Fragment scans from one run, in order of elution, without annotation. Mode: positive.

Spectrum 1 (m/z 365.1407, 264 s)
365.1361 999
363.2061 57
281.1116 56
243.1010 54
288.1022 44
314.6831 41
179.0942 40
293.1291 38
163.0800 37
196.0977 36
204.0910 36
236.2131 36
299.2099 36
301.1529 36
218.0918 33
143.0845 31
149.0974 31
233.1154 31
273.1858 31
323.0662 31
203.1405 30
221.1505 30
223.1213 30
165.1254 29
177.1067 29
211.1330 29
262.1013 29
285.2809 29
330.2826 29
117.0735 27
255.0925 27
297.1326 27

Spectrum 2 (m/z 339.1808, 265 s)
337.1023 999
339.1773 258
171.1022 155
203.1773 133
324.2220 115
337.1615 102
117.0606 90
163.0089 87
314.1648 87
189.1163 81
193.1131 81
245.1401 78
308.1949 78
163.1080 74
165.9671 74
106.0732 71
273.1837 71
113.9619 68
158.0936 68
227.0681 68
228.1180 68
275.1229 68
303.1541 68
159.0827 65
233.1609 65
247.0803 65
249.1810 65
278.2882 65
307.1886 65
163.0732 62
181.0875 62
187.0737 62
305.1655 62
153.0910 59
209.1154 59
259.1961 59

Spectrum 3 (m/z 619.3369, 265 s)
619.3297 999
457.2753 132
177.1151 120
133.0847 109
199.1255 92
146.0928 89
365.1059 87
203.0501 83
221.1447 80
124.0816 69
155.0976 67
219.1267 67
188.0986 61
617.3387 58
256.2386 55
327.2145 54
441.2411 54
459.2508 52
229.8120 49
211.0666 48
258.1728 48
383.1693 48
193.0468 46
145.0538 45
159.1027 45
293.1725 45
351.2157 45
351.9473 45
366.2234 45
217.1122 43
617.2206 43
98.9753 41
245.1432 41
263.0616 41
285.8555 41
307.8495 41

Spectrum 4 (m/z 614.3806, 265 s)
255.2316 999
273.2413 262
325.1121 188
435.3012 187
163.0597 165
256.2342 159
219.2118 130
177.1083 80
237.2201 79
111.0850 71
107.0865 68
199.1165 66
102.0672 59
307.1955 57
365.1321 57
265.1584 53
377.2412 53
110.1042 51
146.0875 51
233.0486 51
201.0149 49
222.1452 49
592.7519 48
263.1616 46
455.6766 46
524.1427 46
612.2941 46
612.3560 46
124.0838 44
142.0067 44
193.1214 44
220.7456 44
360.2169 44
381.2567 44
412.0732 44
423.2521 44

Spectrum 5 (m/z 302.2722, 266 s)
266.2483 999
267.2505 190
236.2386 172
284.2587 100
248.2361 80
249.2257 79
254.2477 70
237.2398 55
225.1456 51
234.2123 46
264.2351 45
246.2286 44
183.1738 40
107.0729 36
211.1447 36
250.2240 36
266.3193 36
163.0750 34
183.8757 34
265.1038 34
106.0624 31
201.2011 31
266.1505 31
171.0103 30
242.1111 30
302.2716 30
93.0548 29
133.0971 29
147.0745 29
150.0020 29
265.0811 29
280.1257 29
267.0466 27
268.2516 27
279.1216 27
109.1032 26

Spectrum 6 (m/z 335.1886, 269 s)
149.0598 999
333.2024 621
222.0830 554
105.0324 526
224.1115 338
143.0013 324
149.0245 324
167.0653 324
175.0276 324
313.1436 297
313.1999 283
323.1556 283
181.1250 270
288.2001 270
315.1948 270
333.1640 270
151.0607 257
249.0377 257
316.2795 257
311.1874 216
150.0588 203

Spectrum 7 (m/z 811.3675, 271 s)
233.0281 999
359.0625 880
377.0734 442
243.0509 427
521.1168 349
504.1012 248
539.1226 231
145.0487 202
201.1277 199
503.1040 191
360.0678 179
117.0184 173
215.0202 173
244.0508 144
387.0890 144
97.0293 141
99.0074 133
255.2311 121
613.2805 121
100.0106 113
234.0322 113
256.2420 104
378.0817 98
668.4197 98
127.0364 92
109.0269 90
350.2001 90
522.1147 90
522.3280 90
611.1336 90
540.1242 87
143.0750 84
475.7795 81
132.0828 78
358.3928 78
474.8085 78

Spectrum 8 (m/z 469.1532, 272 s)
261.1090 999
467.2827 954
320.1281 659
146.0911 636
194.1102 636
289.1510 613
298.1928 613
165.1255 591
109.1009 545
139.0533 545
202.0029 545
233.0806 545
255.1561 545
257.2216 522
294.1310 522
231.2128 500
248.1411 500
432.2563 500
451.8012 500
209.0695 477
318.0537 477
319.1575 477
323.0877 477
452.0506 477
120.0483 454
138.1053 454
173.1335 454
196.9787 454
235.0473 454
466.0580 454
243.1331 432
286.9256 432
311.0501 432
317.2386 432
345.1097 432
369.2357 432

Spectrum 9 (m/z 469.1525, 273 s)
467.2719 999
261.1118 753
433.9342 430
277.1020 415
227.1160 399
271.8445 399
121.0634 384
279.1514 384
91.0498 369
233.0790 369
432.2665 369
467.2238 369
124.9891 354
293.2075 354
333.1581 354
408.7177 354
143.1107 338
217.1532 338
260.1221 338
345.1983 338
418.2273 338
259.0969 323
459.9566 323
215.0894 307
267.1656 307
117.0541 292
130.0772 292
163.1384 292
354.1554 292
365.1777 292
425.3327 292
448.1862 292
351.2249 261
435.2581 246

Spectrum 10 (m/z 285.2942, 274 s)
240.2315 999
243.2345 626
111.1185 343
244.1448 333
283.1522 323
183.0300 272
270.2175 272
109.1029 252
135.1170 242
143.0369 242
106.0877 232
165.0539 232
213.1545 232
241.2360 232
251.2043 232
112.0847 222
113.0599 222
147.0431 222
201.0431 222
125.0936 212
163.0720 212
273.1311 212
151.0240 202
195.1188 202
95.0487 192
167.1347 192
187.1444 192
195.0355 192
206.0729 192
221.1121 192
244.2381 192
119.0818 161

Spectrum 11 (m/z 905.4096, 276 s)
759.3355 999
191.1040 657
272.9767 477
671.2858 477
241.1620 462
564.7462 418
348.1861 403
484.8522 403
672.3013 403
270.9960 388
193.1241 373
473.2032 373
483.2493 373
368.2123 358
475.2157 358
601.2601 358
812.5099 358
849.1950 358
217.1041 343
289.1866 343
393.2061 343
504.1967 343
610.8975 343
687.4297 343
696.8616 343
847.7644 343
860.7300 343
901.4404 343
123.0824 328
133.1040 328
151.0680 328
157.1001 328
327.1414 328
349.1626 328
386.4340 328
389.1476 328

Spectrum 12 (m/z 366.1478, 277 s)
364.2931 999
243.1009 942
350.2667 942
330.1778 856
111.0766 799
269.0454 714
107.0854 685
123.0405 657
159.0701 657
183.0999 657
236.0909 657
238.8179 657
319.1681 657
264.8351 628
280.1256 628
346.1373 628
364.1790 628
105.0334 600
139.1189 600
254.0804 600
264.0138 600
338.1817 600
364.2487 600
97.9906 571
115.9916 571
153.1599 571
173.0994 571
266.2413 571
325.2069 571
331.1817 571
343.2025 571
160.9969 542
205.0864 542
208.1475 542
283.0686 542
351.2352 542

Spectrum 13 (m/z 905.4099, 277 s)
905.3997 999
473.2010 40
817.3493 39
129.0699 38
400.1660 30
902.4548 30
365.2459 29
601.2463 28
671.2794 28
558.7466 27
777.3474 27
691.3451 26
389.3044 25
223.1272 24
259.1096 24
487.2982 24
512.5488 24
314.0378 23
316.8631 23
664.3386 23
673.2861 23
105.0639 22
165.0921 22
261.0240 22
524.8528 22
704.2687 22
750.9285 22
892.2701 22
105.0843 21
155.0754 21
468.9123 21
625.4068 21
116.0816 20
156.0997 20
207.1131 20
282.1425 20

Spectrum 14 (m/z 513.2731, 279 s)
403.1490 999
147.0811 870
408.6659 870
338.2036 838
457.2653 838
433.2591 773
280.0357 741
481.3513 741
495.2887 741
110.1063 709
132.0873 709
211.0925 709
301.1045 709
313.1575 709
360.1073 709
479.3641 709
117.0713 677
291.1578 677
344.0760 677
388.1949 677
125.0935 644
251.1727 644
318.2095 644
432.7378 644
433.1432 644
478.2807 644
479.3293 644
197.1264 612
209.1441 612
219.1089 612
222.0947 612
231.1371 612
250.1370 612
319.2177 612
427.3115 612
440.6952 612

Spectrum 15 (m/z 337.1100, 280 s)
335.2181 999
201.1134 382
335.1805 372
245.1407 333
254.1787 255
238.1423 235
165.0896 225
308.9144 225
313.0943 225
122.0675 215
197.0428 215
244.1355 215
295.0831 215
123.0427 206
260.2151 206
276.1793 206
309.1486 206
147.0118 186
150.0628 186
176.1500 186
197.0037 186
296.2353 186
316.2873 186
293.1730 176

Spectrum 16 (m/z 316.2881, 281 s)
149.0585 999
280.2655 611
279.1946 404
105.0327 341
150.0629 297
314.1835 222
281.2646 206
280.1965 194
250.2513 178
263.2381 174
278.2397 135
256.1130 131
245.1440 115
106.0369 107
308.1601 107
114.0787 99
144.0972 99
190.1184 99
201.1087 99
233.1837 95
257.2471 95
279.0684 95
287.1547 95
301.2910 95
249.9799 91
296.2251 91
305.1516 91
151.1487 87
154.0989 87
165.0910 87
218.1976 87
227.1281 87
313.2070 87
97.9689 83
139.0814 83
163.1054 83

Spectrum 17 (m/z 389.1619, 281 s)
389.1560 999
195.1355 62
209.0522 60
167.0139 58
143.0132 55
149.0230 55
262.1465 55
303.1853 55
155.0433 53
298.2682 53
355.3426 53
365.0371 53
223.0916 51
302.1752 51
145.0511 49
207.0961 49
167.1527 47
231.1583 47
386.2309 47
305.1690 44
329.0957 44
387.2437 44
109.0988 42
150.0287 42
221.1180 42
227.0591 42
232.1873 42
254.1153 42
281.0449 42
329.1525 42
332.1825 42
344.2163 42
351.1942 42
369.2051 42
387.1771 42

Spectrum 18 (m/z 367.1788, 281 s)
365.1359 999
155.1052 59
149.0557 51
365.1936 50
201.1108 43
365.2268 43
243.1001 39
91.0612 35
211.0782 32
345.1983 32
106.0364 31
153.1279 31
203.1125 31
224.1234 31
277.2113 31
333.2017 31
197.0372 30
222.1808 30
235.1326 30
333.1654 30
360.1566 30
195.0966 28
196.1061 28
199.0604 28
109.0676 27
150.0677 27
182.0816 27
215.1769 27
245.1494 27
295.1651 27
127.0695 26
147.0480 26
164.9977 26
169.1898 26
227.1281 26
253.1400 26

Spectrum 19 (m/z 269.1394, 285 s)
269.1354 999
121.1023 110
214.0874 70
250.2629 68
215.1828 61
225.1788 61
123.1265 56
201.0572 56
213.0645 54
197.0093 52
207.1361 52
221.1890 52
259.1769 52
153.1328 50
181.1223 50
251.1917 50
257.2439 50
97.0990 47
267.1573 47
185.1018 45
211.0897 45
233.2277 45
161.1029 43
167.0653 43
187.1472 43
215.0778 43
221.0663 43
225.1038 43
229.2144 43
254.2421 43
113.0942 41
139.1107 41
267.1236 32

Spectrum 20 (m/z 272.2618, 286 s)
254.2476 999
255.2506 209
224.2375 103
236.2370 91
264.1526 34
151.1120 30
219.0934 30
111.1141 29
253.0625 29
125.0980 28
153.1156 27
186.9214 27
253.1652 27
109.1003 26
169.1173 26
229.2223 26
163.1003 25
270.1527 25
270.2782 25
169.0889 23
181.1329 23
187.1417 23
233.0607 23
234.0695 23
186.1827 22
189.1244 22
211.7517 22
229.2059 22
236.1428 22
252.7193 22
225.2454 21

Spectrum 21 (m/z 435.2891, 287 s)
121.0408 999
139.0507 487
276.1429 357
433.2572 357
197.1292 297
325.2140 297
140.0538 285
267.1309 285
404.2676 285
280.1222 273
285.2237 273
419.2525 273
291.1476 262
345.6675 262
406.9587 262
141.0510 250
378.1840 250
379.2171 250
146.0634 238
207.1017 238
309.0751 238
417.2802 238
433.3151 238
129.0677 226
131.0883 226
151.0338 226
261.0657 226
277.1483 226
308.1308 202
433.1345 190

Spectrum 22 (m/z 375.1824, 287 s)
375.1772 999
262.1237 73
313.1610 70
171.1064 65
155.1051 63
124.0815 58
143.9968 58
151.1046 58
201.0909 58
255.0955 58
118.0652 55
139.1094 55
149.1021 55
189.0396 55
277.1945 55
334.2148 55
96.9951 53
167.1048 53
201.1235 53
234.1456 53
261.1331 53
75.0497 50
213.1196 50
331.1828 50
354.1737 50
373.3658 50
131.0905 48
149.1337 48
152.9975 48
153.0885 48
156.0674 48
243.1267 48
283.2491 48
301.1556 48
303.1879 48
355.2299 48

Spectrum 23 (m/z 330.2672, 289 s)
149.0600 999
330.2628 570
104.0696 530
122.0801 202
312.2485 110
151.1158 94
293.1664 94
295.2196 88
105.0339 83
123.0823 83
150.0648 83
288.1291 65
221.1889 63
147.1250 61
247.1333 61
259.2248 61
265.0841 61
191.1836 58
196.1032 58
181.1650 56
228.8843 56
229.1637 56
295.1848 56
312.0290 56
121.1055 54
147.0779 52
211.1358 52
217.1238 52
307.1877 52
328.2979 52
111.0430 49
199.0238 49
105.0731 47
135.1165 47
145.1061 47
167.1372 47

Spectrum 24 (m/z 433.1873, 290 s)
433.1815 999
105.0334 99
327.1783 56
416.2693 56
237.0277 54
335.6559 54
213.1021 50
217.1003 50
257.0715 50
386.1915 50
409.0592 50
106.0363 47
183.1079 47
193.0080 47
296.2351 47
349.1512 47
355.2374 47
375.1699 47
375.2199 47
117.0648 45
236.1213 45
297.2490 45
383.3871 45
415.6812 45
217.1530 43
251.0970 43
368.1854 43
381.2137 43
431.2320 40

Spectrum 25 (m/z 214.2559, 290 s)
214.2528 999
212.1984 274
192.0864 84
170.0987 81
190.2390 77
173.9663 74
149.0584 71
153.0885 71
161.0296 71
118.0047 64
187.0899 64
105.0354 61
141.0651 61
183.0783 61

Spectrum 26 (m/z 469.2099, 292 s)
469.2037 999
409.1807 328
133.1017 109
451.2686 109
105.0671 91
147.0166 91
334.1532 91
425.1891 91
450.3103 91
106.0425 84
224.1352 84
251.2106 84
253.1557 84
119.0804 80
139.1095 80
143.1082 80
177.0220 80
415.3085 80
433.2509 80
91.0544 77
147.1155 77
365.7212 77
400.9642 77
451.3193 77
150.0628 73
157.0203 73
164.0336 73
199.0715 73
263.1647 73
317.1677 73
447.1218 73
213.1255 69
243.1454 69
285.9765 69
293.2142 69
366.1358 69

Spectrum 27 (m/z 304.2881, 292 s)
304.2845 999
286.2725 366
268.2638 184
269.2624 100
287.2743 80
251.2379 61
267.1904 51
256.2602 46
106.0497 40
239.2606 40
242.2431 37
251.2705 36
95.0836 34
251.2106 34
282.0625 34
155.1423 33
225.2201 33
233.1852 31
125.1292 30
224.1680 30
238.2531 30
250.2220 30
258.0098 30
283.1549 30
286.2287 30
135.1165 29
153.0984 29
275.0800 29
167.1064 27
233.1609 27
260.1830 27
287.2051 27
250.2551 21

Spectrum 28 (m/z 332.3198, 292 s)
149.0600 999
105.0339 345
330.2339 202
150.0592 170
294.2029 170
297.2114 163
270.2749 139
315.2101 135
276.1000 111
171.1056 107
139.9527 103
221.1091 99
291.8878 99
206.9072 95
258.1695 95
295.0455 95
312.1837 95
161.1281 91
279.2224 91
313.1506 91
107.0852 87
121.1062 87
163.1156 87
247.0428 87
277.2145 87
280.2587 87
316.1910 87
155.1076 83
263.1744 83
106.0302 79
109.9019 79
165.0232 79
173.1262 79
176.1579 79
196.1395 79
197.1879 79

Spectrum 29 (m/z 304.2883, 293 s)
304.2845 999
286.2741 190
268.2599 123
256.2620 52
287.2763 44
269.2661 43
238.2543 25
109.1019 22
257.2658 18
122.0794 17
183.1698 17
153.0910 15
123.1177 15
197.0958 14
125.0980 14
137.1371 14
163.0750 13
245.0622 13
285.1834 13
105.0314 12
159.1225 12
169.0139 12
225.9966 12
230.0471 12
255.9347 12
279.8394 12
161.2038 12
228.1240 12
241.2423 12
242.2471 12
247.1319 12
139.1470 11
162.0203 11
191.1026 11
227.8448 11
246.1404 11

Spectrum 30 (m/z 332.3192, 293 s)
149.0589 999
332.3152 673
294.2782 226
105.0337 221
270.2747 113
98.9891 93
110.1021 83
315.2214 74
279.2348 64
295.2878 64
312.2981 64
313.2949 64
233.0820 61
135.0079 59
150.0636 59
155.0993 59
211.0232 59
276.1693 59
191.0352 56
195.0577 56
217.0975 56
282.2796 56
295.1999 56
330.2985 56
124.1214 54
245.0778 54
311.1880 54
95.0894 52
262.2482 52
274.2594 52
296.2015 52
153.1230 49
173.1151 49
199.9816 49
277.2211 49
289.0919 49

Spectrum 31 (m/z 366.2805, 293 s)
366.2754 999
110.0710 987
156.0766 505
243.0998 409
172.0911 349
280.1688 325
207.1397 313
265.1425 313
138.0608 301
314.0062 301
194.9549 289
347.0442 265
347.8114 265
348.2361 265
157.0726 253
315.1912 253
364.2093 253
115.0513 241
119.0872 241
167.1037 241
239.1252 241
247.1147 241
279.1247 241
330.8935 241
151.0949 229
211.1388 229
320.2718 229
321.2638 229

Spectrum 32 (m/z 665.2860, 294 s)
665.2772 999
365.1357 104
159.1152 94
663.4185 76
155.0952 73
207.0674 68
228.0579 68
424.1894 68
553.7289 68
175.1065 65
337.1094 65
151.0742 63
253.0862 63
319.2036 63
411.0364 63
426.1451 63
303.1853 60
353.1345 60
427.2768 60
436.1198 60
469.3216 60
166.0594 57
227.1460 57
321.2068 57
326.2297 57
368.1818 57
380.1548 57
661.4207 57
662.9045 57
99.0089 55
259.1289 55
269.1595 55
336.2611 55
351.2078 55
364.1600 55
366.0103 55

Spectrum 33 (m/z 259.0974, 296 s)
257.2439 999
259.1003 885
92.0601 590
152.0766 590
95.0816 568
223.1450 568
137.0952 545
227.1040 522
151.1462 500
153.0861 500
221.1949 500
212.2063 477
216.0996 454
257.1131 454
111.0765 431
133.1039 431
205.1576 431
239.1622 431

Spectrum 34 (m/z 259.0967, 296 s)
123.0802 999
212.2207 999
218.1094 999
232.1721 999
222.1629 962
135.0379 925
141.0911 925
97.0666 888
137.0999 851
195.1299 851
241.2145 851
109.1008 814
142.0943 814
147.1179 814
149.1265 814
215.0544 814
121.0350 777
139.0754 777
164.0754 777
195.1688 777
238.1055 777
124.0815 740
129.0496 740
163.0648 740
217.1004 740
223.1667 740
227.1669 740
241.0972 740
95.0875 703
155.0829 703
239.2052 703
257.2485 703
211.2096 629

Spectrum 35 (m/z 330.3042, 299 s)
294.2780 999
149.0599 812
312.2908 470
295.2810 370
264.2690 260
211.2023 216
105.0337 145
215.1232 145
262.2559 126
265.2680 108
212.2034 98
296.2821 90
228.2271 87
257.1960 87
122.0961 77
313.2876 75
330.3010 75
209.1183 61
259.1225 59
98.9832 53
151.1536 53
233.2294 53
276.2664 53
277.2160 53
328.0387 53
106.0632 51
107.0729 51
143.1012 51
223.2045 51
328.2621 51
123.1228 49
200.0435 49
268.1753 49
276.2058 49
294.1983 49
250.0743 47

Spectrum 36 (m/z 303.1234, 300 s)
303.1197 999
301.1389 154
287.2016 73
113.0593 43
193.0882 31
163.0787 25
214.0671 24
105.0701 23
229.0710 23
249.1506 23
204.0512 22
137.0976 20
179.1794 20
189.0780 20
229.0921 20
99.0484 19
290.3476 19
174.9855 19
179.1182 19
191.8166 19
241.1219 19
283.0284 19
297.8185 19
301.2047 19
125.0758 18
243.1609 18

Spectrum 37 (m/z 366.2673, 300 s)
348.2551 999
349.2525 408
243.0970 272
121.0416 197
162.1317 183
260.1606 183
117.0025 170
133.0604 170
305.2280 170
105.0701 163
175.1171 156
256.1257 156
264.1495 156
276.2156 156
307.2288 156
319.1965 156
151.1438 149
207.1389 149
291.1783 149
323.1786 149
347.1998 149
364.1752 149
187.1390 143
227.0621 143
264.9289 143
364.2526 143
107.0709 136
147.1082 136
196.0281 136
212.1281 136
248.1254 136
321.2353 136
363.1552 136
113.0573 129
170.0833 129
210.1143 129

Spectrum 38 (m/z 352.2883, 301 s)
352.2850 999
104.0704 257
215.1262 140
335.2172 130
259.1546 120
122.0807 100
311.1884 100
199.1382 97
133.9794 94
295.2061 84
307.2149 80
350.1938 80
124.1214 77
173.0602 77
248.1191 77
256.2180 77
160.0950 74
161.0954 74
169.0476 74
190.1815 74
273.1575 74
301.1771 74
345.2279 74
131.0838 70
149.0634 70
152.1036 70
208.1017 70
211.0031 70
231.2095 70
307.1870 70
105.0355 67
179.0990 67
184.0348 67
249.1135 67
271.1696 67
286.1783 67

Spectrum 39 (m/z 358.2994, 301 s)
163.0747 999
105.0319 326
358.2963 273
356.2785 150
115.0889 75
297.1738 75
218.0478 70
259.2346 70
317.0438 70
119.0851 67
75.9412 64
152.0178 64
110.0354 61
155.1089 61
119.0417 58
246.1467 58
116.0666 56
164.0841 56
306.2189 56
325.2644 56
341.2824 56
356.1978 56
136.0867 53
141.0203 53
177.0882 53
235.1722 53
253.2476 53
287.2086 53
339.3034 53
340.2876 47

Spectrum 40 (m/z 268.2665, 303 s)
235.1966 999
121.0700 674
238.2588 624
234.1701 599
192.1830 574
227.0579 574
230.1135 574
239.2530 574
97.0657 549
238.2331 549
251.2009 549
250.2425 524
165.1612 500
177.1676 500
233.1519 500
248.1160 500
249.1852 500
252.1918 500
109.1009 474
119.0862 474
123.0824 474
253.0609 474
207.2114 399

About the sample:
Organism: Homo sapiens
Instrument: maXis
Preparation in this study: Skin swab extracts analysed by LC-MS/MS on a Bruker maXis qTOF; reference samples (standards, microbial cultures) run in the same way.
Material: skin swab
Project: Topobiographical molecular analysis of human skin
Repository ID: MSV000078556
